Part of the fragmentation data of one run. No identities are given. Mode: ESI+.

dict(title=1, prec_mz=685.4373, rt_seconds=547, mz_values=[191.052, 223.077, 297.266, 313.111, 313.154, 322.302, 323.135, 374.259, 441.316, 650.548, 651.561, 682.574, 682.640, 683.463, 683.579, 683.629, 685.435], intensity_values=[3, 3, 3, 3, 3, 5, 3, 5, 4, 10, 7, 8, 4, 5, 6, 4, 100])

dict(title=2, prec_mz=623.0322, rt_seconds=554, mz_values=[269.927, 287.937, 289.931, 291.928, 331.946, 351.951, 393.965, 413.971, 415.967, 455.983, 457.980, 475.991, 477.985, 540.005, 541.008, 558.015, 559.012, 623.031], intensity_values=[4, 5, 6, 4, 11, 8, 19, 11, 11, 20, 5, 18, 33, 84, 11, 30, 4, 100])

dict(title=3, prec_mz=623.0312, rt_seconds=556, mz_values=[125.967, 289.931, 290.915, 329.950, 331.944, 351.952, 393.965, 413.970, 415.967, 416.955, 455.983, 457.977, 475.989, 477.987, 478.984, 540.004, 541.007, 558.015, 623.032], intensity_values=[4, 7, 4, 4, 11, 8, 21, 12, 14, 3, 13, 7, 17, 35, 4, 85, 9, 26, 100])

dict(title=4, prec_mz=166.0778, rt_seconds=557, mz_values=[83.029, 107.033, 109.047, 123.065, 124.061, 125.062, 148.061, 166.080], intensity_values=[9, 14, 5, 12, 100, 9, 6, 5])

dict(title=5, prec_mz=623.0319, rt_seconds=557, mz_values=[287.935, 289.931, 290.918, 331.943, 351.950, 353.949, 393.965, 413.971, 415.966, 455.983, 457.979, 475.991, 477.985, 478.987, 540.004, 541.007, 558.015, 623.032], intensity_values=[4, 5, 4, 10, 7, 4, 20, 12, 11, 17, 5, 18, 30, 4, 81, 10, 26, 100])

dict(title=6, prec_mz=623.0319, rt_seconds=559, mz_values=[289.931, 291.925, 331.944, 351.953, 352.935, 353.947, 393.963, 395.962, 413.971, 415.967, 455.983, 457.979, 475.991, 477.985, 478.982, 540.004, 541.005, 558.017, 559.017, 623.032], intensity_values=[5, 4, 11, 9, 4, 4, 20, 5, 11, 13, 17, 6, 20, 36, 5, 88, 9, 30, 4, 100])

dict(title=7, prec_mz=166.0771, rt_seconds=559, mz_values=[83.028, 107.031, 108.018, 121.051, 123.063, 124.061, 125.046, 147.069], intensity_values=[12, 11, 4, 4, 9, 100, 6, 4])

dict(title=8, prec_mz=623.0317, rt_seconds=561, mz_values=[269.924, 287.934, 289.933, 331.944, 351.952, 373.958, 393.963, 395.958, 413.971, 415.967, 455.983, 457.979, 475.989, 477.985, 540.004, 541.007, 558.015, 623.031], intensity_values=[4, 4, 5, 9, 5, 4, 19, 4, 11, 11, 17, 4, 16, 30, 84, 8, 28, 100])

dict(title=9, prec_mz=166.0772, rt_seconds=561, mz_values=[83.029, 106.038, 107.032, 108.052, 111.028, 121.053, 123.068, 124.061, 125.064, 147.071, 148.064, 164.078, 164.101], intensity_values=[16, 2, 7, 2, 2, 2, 11, 100, 8, 2, 3, 2, 3])

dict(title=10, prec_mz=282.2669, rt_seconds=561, mz_values=[83.053, 149.036, 151.124, 152.032, 240.254, 241.253, 282.271], intensity_values=[9, 6, 7, 6, 100, 13, 24])

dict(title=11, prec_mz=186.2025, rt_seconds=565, mz_values=[131.034, 142.134, 147.070, 186.203], intensity_values=[6, 4, 10, 100])

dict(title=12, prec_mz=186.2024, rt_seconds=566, mz_values=[74.064, 148.062, 172.069, 186.203], intensity_values=[15, 7, 5, 100])

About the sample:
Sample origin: Moorena bouillonii
Instrument: impact HD
Study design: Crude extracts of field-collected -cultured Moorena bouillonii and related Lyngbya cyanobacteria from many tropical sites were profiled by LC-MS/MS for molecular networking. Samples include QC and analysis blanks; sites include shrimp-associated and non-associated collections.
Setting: Lakshadweep Islands
Latitude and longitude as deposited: 10.55 N, 72.62 E
Extract: dichloromethane-methanol (2:1)
Material: cyanobacterial biomass
Shrimp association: shrimp
Data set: Moorena bouillonii extracts
